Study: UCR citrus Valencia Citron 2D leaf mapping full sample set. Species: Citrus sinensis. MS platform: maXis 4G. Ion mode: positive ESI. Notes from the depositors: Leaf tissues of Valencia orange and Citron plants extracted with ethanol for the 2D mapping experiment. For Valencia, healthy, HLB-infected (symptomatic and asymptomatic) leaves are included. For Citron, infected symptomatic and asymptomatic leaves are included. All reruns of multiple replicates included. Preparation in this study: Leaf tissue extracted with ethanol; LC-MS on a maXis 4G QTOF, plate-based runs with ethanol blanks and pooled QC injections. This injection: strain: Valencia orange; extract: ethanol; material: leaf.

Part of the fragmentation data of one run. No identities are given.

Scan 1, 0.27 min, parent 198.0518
Ion m/z	Int.
82.013	7
115.039	9
116.070	8
128.016	11
145.040	6
146.025	14
146.993	8
152.020	3
177.005	5
177.037	9
179.073	4
179.091	5
180.043	7
186.044	9
198.053	100

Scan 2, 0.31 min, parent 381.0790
Ion m/z	Int.
110.977	2
116.068	4
127.047	2
129.014	2
144.064	2
174.073	2
176.067	3
189.065	2
202.034	2
202.084	2
203.051	4
206.025	3
213.004	2
219.024	2
247.047	2
249.011	4
288.062	2
310.102	2
322.168	2
325.051	2
338.128	2
381.078	100

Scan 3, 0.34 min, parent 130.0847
Ion m/z	Int.
84.044	23
84.079	61
86.061	5
88.951	3
130.085	100

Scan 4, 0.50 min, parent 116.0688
Ion m/z	Int.
75.023	50
91.957	9
93.034	5
97.064	6
116.069	100

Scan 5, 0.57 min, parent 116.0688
Ion m/z	Int.
75.027	17
93.036	65
97.067	30
106.038	12
116.070	100

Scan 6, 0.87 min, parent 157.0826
Ion m/z	Int.
96.056	15
111.013	12
124.999	10
141.090	5
144.044	17
150.972	10
157.082	100

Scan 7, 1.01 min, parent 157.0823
Ion m/z	Int.
111.114	11
125.003	5
132.954	9
138.987	6
146.959	8
150.991	11
153.967	9
157.084	100

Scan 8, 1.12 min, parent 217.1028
Ion m/z	Int.
102.088	5
105.030	27
134.994	12
136.899	11
161.012	10
209.069	10
212.096	11
215.117	9
217.102	100

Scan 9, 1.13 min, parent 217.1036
Ion m/z	Int.
105.033	24
124.991	9
133.015	16
150.988	8
157.072	4
162.011	8
163.064	6
172.965	7
191.058	10
193.007	10
209.069	12
217.101	100

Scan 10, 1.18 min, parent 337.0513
Ion m/z	Int.
105.035	8
161.006	9
177.935	4
179.885	3
185.015	8
197.009	6
215.014	8
219.055	11
231.038	8
241.067	6
293.217	6
302.964	9
337.053	100

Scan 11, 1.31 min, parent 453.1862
Ion m/z	Int.
105.032	18
143.072	7
147.040	8
160.072	30
178.068	6
184.078	8
202.079	11
205.135	7
212.014	5
218.981	7
222.089	10
252.011	9
290.062	6
334.043	6
337.044	10
371.010	7
373.181	6
387.006	6
409.207	7
410.197	6
451.167	9
453.186	100

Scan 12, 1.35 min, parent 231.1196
Ion m/z	Int.
99.977	8
105.030	13
127.041	10
128.053	8
159.071	9
168.977	8
212.056	8
216.086	7
231.118	100

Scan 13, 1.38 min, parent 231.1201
Ion m/z	Int.
86.098	14
125.107	10
132.956	10
145.029	14
157.047	11
231.118	100

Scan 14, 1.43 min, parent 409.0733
Ion m/z	Int.
105.034	20
115.073	10
136.059	16
145.026	20
146.032	14
146.046	13
147.047	10
159.026	10
164.116	14
177.053	41
178.055	13
199.029	17
207.090	15
209.097	12
230.988	13
233.027	47
252.183	11
263.027	32
287.979	10
334.045	10
341.044	10
409.078	100

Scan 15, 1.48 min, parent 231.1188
Ion m/z	Int.
138.045	11
145.030	9
146.028	13
157.026	11
158.032	9
175.122	5
184.137	8
189.003	8
195.094	7
211.064	11
231.118	100

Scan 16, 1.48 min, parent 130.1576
Ion m/z	Int.
83.080	14
87.018	8
93.068	7
102.966	9
111.080	24
112.081	14
116.980	8
128.051	8
130.158	100

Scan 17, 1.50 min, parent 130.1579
Ion m/z	Int.
83.083	20
84.083	7
111.080	14
113.964	10
130.157	100

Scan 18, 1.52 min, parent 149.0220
Ion m/z	Int.
89.030	11
97.004	11
117.089	7
121.040	8
149.022	100

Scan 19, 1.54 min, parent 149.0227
Ion m/z	Int.
75.039	5
95.086	6
121.024	10
149.022	100

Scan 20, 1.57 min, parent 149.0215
Ion m/z	Int.
91.075	7
121.033	13
122.030	7
131.107	4
149.021	100

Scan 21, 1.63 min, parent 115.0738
Ion m/z	Int.
100.933	8
100.949	9
108.944	12
115.074	100

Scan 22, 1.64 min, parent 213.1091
Ion m/z	Int.
84.958	3
98.059	3
117.092	3
168.017	2
169.037	2
174.991	2
193.084	1
195.117	2
213.110	100

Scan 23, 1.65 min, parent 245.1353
Ion m/z	Int.
177.035	8
220.872	8
235.025	13
245.134	100

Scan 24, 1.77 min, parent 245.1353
Ion m/z	Int.
86.094	20
98.974	9
160.041	14
178.973	9
205.028	5
216.017	8
245.136	100

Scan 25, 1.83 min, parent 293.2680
Ion m/z	Int.
91.054	10
111.117	100
112.119	11
117.030	13
129.126	54
130.131	11
146.065	13
147.141	10
166.992	10
177.065	13
208.038	8
271.120	8

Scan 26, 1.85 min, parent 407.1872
Ion m/z	Int.
91.043	8
167.062	5
178.053	4
200.036	6
207.021	7
209.158	4
213.028	4
221.001	6
223.067	5
225.036	9
233.034	7
259.105	4
264.158	5
267.115	7
268.051	7
287.040	5
288.172	6
302.039	4
349.181	6
388.118	5
391.104	7
407.190	100

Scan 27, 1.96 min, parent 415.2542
Ion m/z	Int.
89.060	79
91.072	11
97.023	10
120.062	17
133.084	100
134.089	11
135.089	15
135.119	14
145.030	12
177.050	12
177.112	39
216.122	13
221.142	19
229.075	11
309.192	14
327.196	18
349.076	11
357.131	16
369.119	11
407.099	19
413.183	14
415.258	78

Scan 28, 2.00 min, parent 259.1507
Ion m/z	Int.
109.100	16
126.987	7
127.110	10
188.110	10
191.018	10
194.092	10
215.086	6
259.148	100

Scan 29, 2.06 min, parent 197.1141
Ion m/z	Int.
121.101	8
123.080	9
158.007	7
174.988	16
178.999	5
179.090	10
190.992	8
197.115	100

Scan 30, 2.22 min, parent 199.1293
Ion m/z	Int.
105.070	8
107.087	7
121.100	6
123.078	19
124.868	5
133.045	7
136.138	9
138.946	8
139.111	7
145.101	5
173.083	9
175.953	6
181.119	14
199.131	100

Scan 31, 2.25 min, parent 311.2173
Ion m/z	Int.
117.067	8
167.106	100
168.106	26
189.024	6
194.041	6
208.129	4
293.148	6
298.072	9
311.221	11

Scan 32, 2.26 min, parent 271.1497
Ion m/z	Int.
84.958	2
102.969	3
113.091	1
121.101	2
165.996	1
169.081	2
178.046	2
183.074	2
213.091	2
227.100	2
230.079	1
240.110	1
247.085	4
248.087	2
258.089	1
259.099	2
264.917	2
269.146	1
271.150	100

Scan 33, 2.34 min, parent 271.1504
Ion m/z	Int.
236.082	1
271.151	100

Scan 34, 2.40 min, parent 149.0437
Ion m/z	Int.
75.024	7
115.000	3
116.004	2
117.031	2
131.031	3
132.981	3
133.012	47
134.015	2
135.004	4
149.045	100

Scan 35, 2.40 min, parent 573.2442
Ion m/z	Int.
147.041	11
155.077	10
160.042	11
160.074	21
167.066	9
177.052	13
207.064	47
208.056	9
219.071	13
222.137	9
223.027	9
279.063	11
324.124	11
337.026	9
367.043	11
371.040	14
393.171	11
490.671	11
553.186	9
570.318	85
571.316	11
573.239	100

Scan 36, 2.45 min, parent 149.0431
Ion m/z	Int.
132.005	28
133.013	47
140.998	24
149.041	100

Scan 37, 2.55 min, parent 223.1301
Ion m/z	Int.
155.062	13
161.093	6
165.087	12
193.127	7
200.979	5
205.120	15
207.029	15
223.130	100

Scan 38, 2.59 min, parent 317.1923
Ion m/z	Int.
83.050	8
105.030	22
145.050	8
164.073	9
195.120	6
213.089	5
213.877	9
286.972	4
317.191	100

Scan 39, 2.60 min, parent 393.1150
Ion m/z	Int.
145.060	6
180.100	7
202.984	8
227.050	6
251.108	6
289.104	6
307.090	6
331.287	10
349.136	4
366.995	3
371.142	5
391.222	23
393.112	100

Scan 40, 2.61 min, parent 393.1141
Ion m/z	Int.
85.026	5
177.009	7
205.046	7
219.108	8
235.095	9
247.084	4
249.111	8
290.096	7
292.095	9
308.129	4
349.121	7
350.126	9
379.025	9
391.226	11
393.117	100

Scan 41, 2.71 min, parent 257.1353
Ion m/z	Int.
134.021	10
163.110	10
185.052	9
203.018	10
206.880	5
213.081	12
225.151	12
239.034	7
248.148	14
255.115	9
257.134	100

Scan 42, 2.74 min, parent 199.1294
Ion m/z	Int.
141.089	8
151.111	8
153.126	13
156.135	8
157.014	8
162.138	10
165.124	8
176.955	5
181.121	12
199.132	100

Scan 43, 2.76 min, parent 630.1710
Ion m/z	Int.
153.016	35
177.055	21
178.056	6
179.031	8
192.010	6
273.032	6
285.073	8
301.072	8
303.084	100
304.091	23
331.101	9
359.042	10
377.051	31
395.066	10
401.073	6
431.132	6
449.147	12
465.140	13
476.112	48
477.117	7
503.092	8
630.168	29

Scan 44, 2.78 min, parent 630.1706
Ion m/z	Int.
85.030	14
129.052	9
147.066	11
153.017	27
177.054	27
303.084	100
304.090	24
325.072	7
331.068	9
331.097	7
341.030	7
359.040	17
377.055	34
395.064	15
449.142	17
465.135	20
466.140	9
476.118	30
477.118	20
485.117	7
503.094	8
630.180	17

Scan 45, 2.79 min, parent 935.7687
Ion m/z	Int.
85.028	9
129.051	10
177.008	10
177.049	14
198.065	7
264.061	7
303.086	100
304.088	17
313.076	7
335.041	9
341.024	8
359.044	19
377.057	11
419.068	8
449.154	8
465.140	25
476.112	12
630.173	35
630.679	31
649.153	7
667.155	17
685.171	18

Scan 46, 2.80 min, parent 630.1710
Ion m/z	Int.
85.025	15
118.062	10
129.054	20
153.017	30
177.054	30
258.052	11
301.069	26
303.084	100
304.087	35
331.098	16
359.045	12
369.094	13
375.036	13
377.055	19
393.051	15
395.064	31
431.090	15
449.150	11
465.142	23
476.123	55
483.106	11
630.169	11

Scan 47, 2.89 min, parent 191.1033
Ion m/z	Int.
151.022	6
167.037	8
167.055	5
169.033	12
169.978	10
172.039	6
191.103	100

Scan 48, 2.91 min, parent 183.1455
Ion m/z	Int.
77.004	10
96.967	4
104.070	8
108.956	8
112.955	8
124.959	10
156.137	100
165.121	10
171.073	13
183.149	25

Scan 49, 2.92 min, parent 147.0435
Ion m/z	Int.
91.051	23
105.030	5
115.051	10
119.047	23
133.959	10
147.042	100

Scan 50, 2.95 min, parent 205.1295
Ion m/z	Int.
83.046	7
147.093	6
153.033	9
159.118	8
160.085	4
161.060	8
176.057	6
178.118	9
179.121	7
184.006	8
191.130	11
197.133	6
205.129	100

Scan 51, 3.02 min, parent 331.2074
Ion m/z	Int.
329.192	23
331.208	100

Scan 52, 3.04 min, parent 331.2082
Ion m/z	Int.
329.192	37
331.208	100

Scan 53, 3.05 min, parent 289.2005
Ion m/z	Int.
95.085	4
115.071	18
181.123	5
189.893	9
190.047	5
203.151	5
232.094	11
253.147	8
277.100	6
285.177	8
287.179	100

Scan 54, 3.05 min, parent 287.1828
Ion m/z	Int.
105.031	1
115.075	3
116.078	1
117.091	3
118.095	1
119.083	1
130.047	2
143.093	4
145.045	2
174.087	1
177.046	2
179.113	1
193.988	1
214.991	1
220.114	1
226.985	1
240.055	1
255.168	1
258.099	1
276.172	1
285.174	3
287.181	100

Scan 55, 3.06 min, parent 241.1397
Ion m/z	Int.
83.930	3
148.987	5
238.048	4
241.140	100

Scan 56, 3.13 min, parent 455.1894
Ion m/z	Int.
89.058	8
137.091	10
151.074	12
173.069	10
205.031	13
259.062	7
289.017	7
324.067	9
345.226	8
367.087	8
369.149	53
370.148	22
371.165	7
383.146	9
403.023	8
405.132	12
407.057	8
429.043	8
435.173	12
437.154	8
448.828	8
455.190	100

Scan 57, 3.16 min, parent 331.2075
Ion m/z	Int.
105.031	2
137.093	3
143.091	3
145.030	3
145.049	3
145.099	2
177.054	3
177.115	2
178.058	2
188.097	4
207.135	2
225.145	2
232.000	3
239.049	2
272.040	2
275.092	2
277.142	2
285.020	4
310.080	3
311.115	2
329.193	27
331.208	100

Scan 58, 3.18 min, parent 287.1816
Ion m/z	Int.
110.973	6
123.080	12
145.053	10
155.076	12
157.065	6
162.973	6
167.983	6
179.996	6
199.006	6
207.012	11
226.157	8
246.109	6
284.290	5
285.168	8
287.180	100

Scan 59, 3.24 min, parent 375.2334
Ion m/z	Int.
152.037	8
155.072	9
193.124	9
229.030	6
231.156	9
237.030	8
239.092	9
241.013	16
283.214	10
290.094	12
303.107	6
357.070	8
359.171	6
368.871	6
373.130	8
373.171	4
373.216	18
375.238	100

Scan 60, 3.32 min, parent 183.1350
Ion m/z	Int.
141.970	12
148.961	5
150.040	4
151.063	10
157.973	7
159.970	14
183.135	100
